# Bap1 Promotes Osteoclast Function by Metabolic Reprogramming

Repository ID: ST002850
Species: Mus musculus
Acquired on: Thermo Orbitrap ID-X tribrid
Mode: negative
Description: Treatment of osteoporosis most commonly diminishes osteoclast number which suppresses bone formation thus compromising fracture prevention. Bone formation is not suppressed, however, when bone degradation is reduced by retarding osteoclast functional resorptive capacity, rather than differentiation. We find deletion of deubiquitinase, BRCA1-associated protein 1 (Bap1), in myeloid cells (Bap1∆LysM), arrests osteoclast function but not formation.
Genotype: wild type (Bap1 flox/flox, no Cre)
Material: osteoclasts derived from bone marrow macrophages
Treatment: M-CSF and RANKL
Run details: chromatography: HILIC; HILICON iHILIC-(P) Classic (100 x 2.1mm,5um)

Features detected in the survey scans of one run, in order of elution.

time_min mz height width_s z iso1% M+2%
6.34 243.124 1.2e3 25 - - -
6.37 647.066 3.5e4 7 1 22 -
6.37 93.009 3.2e4 25 - - -
6.37 647.059 2.4e4 11 1 24 -
6.37 343.091 1.6e4 9 - - -
6.37 345.010 1.6e4 11 - - -
6.37 324.026 1.4e4 9 - - -
6.37 401.006 1.3e4 9 - - -
6.37 211.001 8.5e3 18 - - -
6.37 173.497 8.4e3 13 - - -
6.37 264.109 7.8e3 11 - - -
6.37 506.093 6.5e3 11 1 23 -
6.37 269.089 5.4e3 9 - - -
6.37 457.254 4.6e3 7 - - -
6.37 141.021 4.3e3 18 - - -
6.37 85.004 3.9e3 34 - - -
6.37 161.010 3.7e3 9 - - -
6.37 280.023 3.7e3 9 - - -
6.37 212.835 3.6e3 23 - - -
6.37 80.757 3.5e3 11 - - -
6.37 80.758 3.3e3 9 - - -
6.37 669.049 3.3e3 7 - - -
6.37 198.954 2.9e3 22 - - -
6.37 160.949 2.8e3 18 - - -
6.37 132.020 2.5e3 27 - - -
6.37 242.176 2.5e3 20 - - -
6.37 127.040 2.4e3 18 - - -
6.37 349.025 2.4e3 9 - - -
6.37 157.052 2.2e3 29 - - -
6.37 132.057 2.0e3 36 - - -
6.37 195.906 1.9e3 11 - - -
6.37 245.093 1.8e3 31 - - -
6.37 166.051 1.5e3 25 - - -
6.37 177.067 1.3e3 18 - - -
6.40 253.050 3.1e4 11 - - -
6.40 101.024 2.8e4 11 1 3 -
6.40 321.130 2.4e4 9 1 8 -
6.40 300.049 1.7e4 13 - - -
6.40 129.019 1.5e4 11 - - -
6.40 323.017 1.1e4 9 - - -
6.40 194.906 1.0e4 20 - - -
6.40 251.004 1.0e4 9 - - -
6.40 251.079 6.4e3 9 - - -
6.40 160.025 4.0e3 22 - - -
6.40 328.981 3.1e3 9 - - -
6.40 260.126 2.6e3 5 - - -
6.40 250.007 2.3e3 9 - - -
6.40 165.067 2.0e3 18 - - -
6.40 122.036 1.9e3 37 - - -
6.40 140.035 1.8e3 27 - - -
6.40 172.063 1.7e3 34 - - -
6.40 213.186 1.6e3 20 - - -
6.40 170.082 1.6e3 40 - - -
6.40 144.030 1.4e3 13 - - -
6.40 158.046 1.4e3 29 - - -
6.40 227.165 1.3e3 29 - - -
6.43 185.057 7.4e3 11 - - -
6.43 116.046 6.5e3 9 - - -
6.43 96.009 5.8e3 46 - - -
6.43 168.991 5.5e3 9 - - -
6.43 135.945 2.9e3 25 - - -
6.43 116.959 2.5e3 23 - - -
6.43 74.026 2.5e3 18 - - -
6.43 100.004 2.0e3 16 - - -
6.43 103.999 1.9e3 18 - - -
6.43 117.929 1.8e3 16 - - -
6.43 271.228 1.7e3 13 - - -
6.46 91.030 1.8e4 16 1 6 -
6.46 203.067 1.6e4 11 1 6 11
6.46 538.081 8.7e3 7 - - -
6.46 538.088 8.4e3 7 - - -
6.46 154.947 8.1e3 23 - - -
6.46 172.958 7.6e3 25 - - -
6.46 159.030 4.3e3 9 - - -
6.46 141.067 3.5e3 14 - - -
6.46 159.066 3.5e3 14 - - -
6.46 93.019 3.2e3 23 - - -
6.46 133.041 2.1e3 29 - - -
6.46 107.050 1.8e3 41 - - -
6.46 133.052 1.7e3 27 - - -
6.46 134.036 1.7e3 34 - - -
6.46 186.113 1.4e3 14 - - -
6.49 130.087 2.2e4 11 - - -
6.49 236.031 1.9e4 7 - - -
6.49 239.034 1.6e4 9 - - -
6.49 429.103 1.2e4 7 - - -
6.49 152.996 9.7e3 9 - - -
6.49 140.012 8.4e3 9 - - -
6.49 201.099 5.5e3 9 - - -
6.49 133.014 4.8e3 20 - - -
6.49 130.041 3.1e3 25 - - -
6.49 126.031 3.1e3 46 - - -
6.49 397.116 2.8e3 7 - - -
6.49 132.012 1.5e3 41 - - -
6.49 138.056 1.4e3 9 - - -
6.49 240.045 1.4e3 7 - - -
6.52 171.041 1.9e4 7 - - -
6.52 189.052 1.2e4 7 - - -
6.52 214.044 1.2e4 7 - - -
6.52 214.055 1.1e4 9 - - -
